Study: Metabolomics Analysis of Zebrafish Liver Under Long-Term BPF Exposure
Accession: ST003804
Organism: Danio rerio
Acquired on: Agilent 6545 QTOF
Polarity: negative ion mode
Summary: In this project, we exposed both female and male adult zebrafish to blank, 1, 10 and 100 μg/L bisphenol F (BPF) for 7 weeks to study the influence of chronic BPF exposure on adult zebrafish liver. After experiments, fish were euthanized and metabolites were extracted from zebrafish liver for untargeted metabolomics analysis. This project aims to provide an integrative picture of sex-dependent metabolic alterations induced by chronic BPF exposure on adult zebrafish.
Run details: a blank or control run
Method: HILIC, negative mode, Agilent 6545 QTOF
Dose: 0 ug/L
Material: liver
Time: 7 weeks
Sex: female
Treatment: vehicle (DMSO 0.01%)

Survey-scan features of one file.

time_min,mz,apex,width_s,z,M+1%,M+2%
5.12,255.8,5.9e2,7,-,-,-
5.12,257.8,4.8e2,7,-,-,-
5.13,286.9,1.2e3,15,-,-,-
5.13,288.9,5.0e2,13,-,-,-
5.17,111.0,5.2e2,35,-,-,-
5.20,309.0,5.4e2,9,-,-,-
5.22,135.0,5.4e3,8,-,-,-
5.22,191.0,3.7e3,41,-,-,-
5.23,129.0,2.2e3,60,-,-,-
5.23,391.0,5.4e2,10,-,-,-
5.23,236.1,5.2e2,6,-,-,-
5.25,414.9,4.8e2,14,-,-,-
5.26,336.9,1.1e3,21,-,-,-
5.26,152.0,7.3e2,10,-,-,-
5.26,339.9,4.9e2,90,-,-,-
5.28,232.9,1.2e3,28,-,-,-
5.28,220.1,5.5e2,10,-,-,-
5.30,310.1,2.0e3,8,1,19,-
5.30,132.0,7.8e2,11,-,-,-
5.31,88.0,5.5e2,6,-,-,-
5.31,305.0,5.0e2,4,-,-,-
5.33,173.0,3.7e3,28,1,7,-
5.33,310.9,5.7e2,22,-,-,-
5.35,337.9,1.2e3,80,-,-,-
5.36,180.1,1.7e3,8,-,-,-
5.36,245.1,5.4e2,7,-,-,-
5.38,354.0,1.5e3,8,-,-,-
5.38,212.1,6.2e2,11,-,-,-
5.41,184.1,6.0e2,67,-,-,-
5.43,173.0,6.5e3,25,-,-,-
5.43,194.9,1.5e3,50,-,-,-
5.46,165.0,7.0e3,8,-,-,-
5.46,154.9,1.2e3,24,-,-,-
5.48,301.0,8.3e2,7,-,-,-
5.48,175.0,6.1e2,22,-,-,-
5.50,280.1,5.1e3,8,1,11,-
5.50,127.1,1.5e3,7,-,-,-
5.51,211.0,5.7e2,6,-,-,-
5.53,335.0,1.1e3,7,-,-,-
5.53,239.0,1.1e3,7,-,-,-
5.53,317.0,7.2e2,7,-,-,-
5.55,135.0,1.7e4,8,1,5,-
5.55,309.0,1.3e3,7,-,-,-
5.55,327.1,7.9e2,8,-,-,-
5.55,174.0,7.3e2,26,-,-,-
5.56,102.1,8.6e2,12,-,-,-
5.56,161.0,7.7e2,5,-,-,-
5.56,191.1,4.7e2,6,-,-,-
5.58,89.0,3.4e3,4,-,-,-
5.58,209.0,1.1e3,47,-,-,-
5.58,366.1,6.5e2,12,-,-,-
5.60,315.1,5.9e2,5,-,-,-
5.60,117.0,5.1e2,33,-,-,-
5.61,167.0,5.5e3,6,-,-,-
5.61,154.0,1.9e3,7,-,-,-
5.61,361.0,1.5e3,8,-,-,-
5.61,185.0,7.1e2,7,-,-,-
5.63,113.0,1.9e3,8,-,-,-
5.63,367.1,1.7e3,7,-,-,-
5.63,215.1,5.6e2,28,-,-,-
5.63,85.0,4.8e2,9,-,-,-
5.65,161.0,1.5e3,14,-,-,-
5.66,385.0,7.3e2,15,-,-,-
5.66,402.0,5.7e2,13,-,-,-
5.68,390.1,1.2e3,10,-,-,-
5.68,487.1,8.2e2,12,-,-,-
5.68,307.0,6.4e2,13,-,-,-
5.68,85.0,4.8e2,10,-,-,-
5.70,391.1,5.0e3,10,1,17,-
5.70,383.1,4.2e3,12,-,-,-
5.70,185.0,5.7e2,11,-,-,-
5.71,203.1,3.7e5,10,1,5,1
5.71,415.1,7.8e3,7,1,17,-
5.71,171.0,1.9e3,7,-,-,-
5.71,414.1,1.6e3,8,-,-,-
5.71,407.1,1.0e3,7,-,-,-
5.73,104.0,7.9e3,45,-,-,-
5.73,113.0,1.4e3,5,-,-,-
5.75,99.0,3.2e3,15,-,-,-
5.75,384.1,6.8e2,10,-,-,-
5.76,395.1,4.6e3,13,1,15,-
5.76,283.3,8.7e2,36,-,-,-
5.80,403.0,1.8e3,15,-,-,-
5.81,210.0,6.9e2,9,-,-,-
5.81,174.0,6.8e2,7,-,-,-
5.85,101.0,1.3e3,5,-,-,-
5.85,194.9,9.0e2,16,-,-,-
5.86,245.0,6.6e3,8,1,7,-
5.86,248.1,9.4e2,8,-,-,-
5.86,175.0,5.5e2,10,-,-,-
5.88,143.1,1.1e3,4,-,-,-
5.88,784.1,1.1e3,9,1,36,-
5.89,89.0,1.1e4,8,1,4,-
5.89,227.0,1.4e3,12,-,-,-
5.89,85.0,6.7e2,7,-,-,-
5.91,361.0,3.1e3,10,1,20,-
5.91,101.0,2.6e3,6,-,-,-
5.91,116.9,7.6e2,55,-,-,-
5.91,149.0,6.9e2,13,-,-,-
5.91,225.1,5.5e2,9,-,-,-
